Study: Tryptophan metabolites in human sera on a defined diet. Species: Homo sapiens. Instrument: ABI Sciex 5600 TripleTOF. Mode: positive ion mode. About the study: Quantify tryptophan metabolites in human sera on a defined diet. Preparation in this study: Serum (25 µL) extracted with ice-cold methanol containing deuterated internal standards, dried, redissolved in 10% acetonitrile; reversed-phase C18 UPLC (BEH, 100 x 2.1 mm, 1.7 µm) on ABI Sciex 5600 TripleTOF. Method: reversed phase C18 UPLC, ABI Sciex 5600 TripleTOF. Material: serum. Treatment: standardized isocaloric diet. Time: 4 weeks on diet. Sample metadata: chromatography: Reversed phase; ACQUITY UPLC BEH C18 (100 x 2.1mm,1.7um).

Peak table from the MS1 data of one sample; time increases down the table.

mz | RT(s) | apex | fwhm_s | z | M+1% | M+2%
297.200 | 736 | 3.5e2 | 51 | - | - | -
177.072 | 736 | 3.2e2 | 11 | - | - | -
398.356 | 736 | 2.4e2 | 14 | - | - | -
382.335 | 736 | 1.8e2 | 18 | - | - | -
395.371 | 741 | 4.5e2 | 14 | - | - | -
381.323 | 741 | 2.4e2 | 28 | - | - | -
55.045 | 741 | 1.6e2 | 37 | - | - | -
415.281 | 743 | 4.2e2 | 23 | - | - | -
323.180 | 743 | 4.1e2 | 23 | - | - | -
220.134 | 743 | 3.8e2 | 21 | - | - | -
437.267 | 743 | 3.4e2 | 18 | - | - | -
414.316 | 743 | 3.0e2 | 41 | - | - | -
327.115 | 743 | 2.9e2 | 14 | - | - | -
222.173 | 743 | 2.8e2 | 12 | - | - | -
442.388 | 743 | 2.7e2 | 14 | - | - | -
139.124 | 743 | 2.3e2 | 25 | - | - | -
233.176 | 743 | 2.1e2 | 14 | - | - | -
234.117 | 743 | 2.0e2 | 51 | - | - | -
207.157 | 743 | 1.9e2 | 16 | - | - | -
97.962 | 743 | 1.7e2 | 28 | - | - | -
441.256 | 743 | 1.6e2 | 18 | - | - | -
267.150 | 743 | 1.2e2 | 28 | - | - | -
258.127 | 743 | 1.2e2 | 14 | - | - | -
256.291 | 743 | 1.1e2 | 18 | - | - | -
103.963 | 743 | 8.8e1 | 16 | - | - | -
373.316 | 745 | 5.7e2 | 18 | - | - | -
213.169 | 745 | 5.2e2 | 18 | - | - | -
383.247 | 745 | 4.1e2 | 14 | - | - | -
491.374 | 745 | 3.2e2 | 14 | - | - | -
355.302 | 745 | 2.7e2 | 14 | - | - | -
179.124 | 745 | 2.3e2 | 30 | - | - | -
373.231 | 745 | 1.6e2 | 48 | - | - | -
69.998 | 745 | 1.6e2 | 87 | - | - | -
366.266 | 745 | 1.5e2 | 18 | - | - | -
311.180 | 745 | 1.4e2 | 28 | - | - | -
153.106 | 745 | 1.4e2 | 23 | - | - | -
323.185 | 745 | 1.3e2 | 25 | - | - | -
70.996 | 745 | 9.1e1 | 23 | - | - | -
332.256 | 748 | 6.2e2 | 69 | - | - | -
237.172 | 748 | 5.3e2 | 14 | - | - | -
236.225 | 748 | 3.8e2 | 23 | - | - | -
401.297 | 748 | 3.4e2 | 9 | - | - | -
199.190 | 748 | 1.4e2 | 18 | - | - | -
483.350 | 750 | 6.0e2 | 14 | - | - | -
293.205 | 750 | 5.9e2 | 23 | - | - | -
207.195 | 750 | 5.4e2 | 14 | - | - | -
226.204 | 750 | 5.2e2 | 18 | - | - | -
80.055 | 750 | 4.4e2 | 39 | - | - | -
189.182 | 750 | 3.4e2 | 9 | - | - | -
275.191 | 750 | 2.7e2 | 41 | - | - | -
282.309 | 750 | 2.2e2 | 30 | - | - | -
181.103 | 750 | 1.2e2 | 28 | - | - | -
53.847 | 750 | 1.1e2 | 28 | - | - | -
118.132 | 750 | 1.1e2 | 30 | - | - | -
372.355 | 752 | 1.8e2 | 23 | - | - | -
298.306 | 754 | 6.3e2 | 11 | - | - | -
370.299 | 754 | 3.5e2 | 51 | 2 | 43 | -
153.142 | 754 | 3.3e2 | 21 | - | - | -
55.011 | 754 | 2.7e2 | 168 | - | - | -
135.129 | 754 | 2.2e2 | 28 | - | - | -
123.127 | 754 | 2.0e2 | 16 | - | - | -
367.258 | 754 | 1.7e2 | 16 | - | - | -
395.249 | 754 | 1.6e2 | 37 | - | - | -
151.126 | 754 | 1.2e2 | 16 | - | - | -
163.127 | 754 | 1.2e2 | 23 | - | - | -
479.390 | 757 | 6.1e2 | 11 | - | - | -
193.142 | 757 | 4.3e2 | 14 | - | - | -
155.120 | 757 | 3.6e2 | 23 | - | - | -
147.131 | 757 | 3.2e2 | 25 | - | - | -
136.124 | 757 | 2.5e2 | 83 | - | - | -
251.188 | 757 | 2.4e2 | 9 | - | - | -
372.227 | 757 | 2.4e2 | 28 | - | - | -
90.514 | 757 | 2.0e2 | 37 | - | - | -
212.187 | 757 | 2.0e2 | 28 | - | - | -
344.325 | 757 | 1.7e2 | 25 | - | - | -
94.072 | 757 | 1.5e2 | 23 | - | - | -
309.202 | 759 | 3.1e2 | 16 | - | - | -
269.277 | 759 | 3.0e2 | 30 | - | - | -
237.208 | 759 | 2.6e2 | 23 | - | - | -
251.263 | 759 | 1.9e2 | 41 | - | - | -
378.370 | 759 | 1.1e2 | 25 | - | - | -
317.207 | 761 | 2.7e2 | 25 | - | - | -
409.389 | 761 | 2.6e2 | 14 | - | - | -
491.360 | 764 | 6.2e2 | 12 | - | - | -
328.284 | 764 | 4.4e2 | 21 | - | - | -
352.284 | 764 | 2.1e2 | 39 | - | - | -
69.049 | 764 | 2.0e2 | 83 | - | - | -
351.824 | 764 | 1.8e2 | 44 | - | - | -
324.326 | 768 | 3.8e2 | 18 | - | - | -
361.313 | 768 | 3.7e2 | 37 | - | - | -
365.323 | 768 | 1.9e2 | 34 | - | - | -
267.223 | 768 | 1.6e2 | 23 | - | - | -
446.323 | 768 | 1.3e2 | 14 | - | - | -
256.289 | 768 | 1.2e2 | 18 | - | - | -
229.225 | 768 | 9.6e1 | 14 | - | - | -
335.258 | 771 | 5.8e2 | 7 | - | - | -
279.262 | 771 | 3.2e2 | 23 | - | - | -
396.286 | 771 | 2.7e2 | 14 | - | - | -
451.280 | 771 | 2.5e2 | 16 | - | - | -
479.355 | 771 | 2.3e2 | 18 | - | - | -
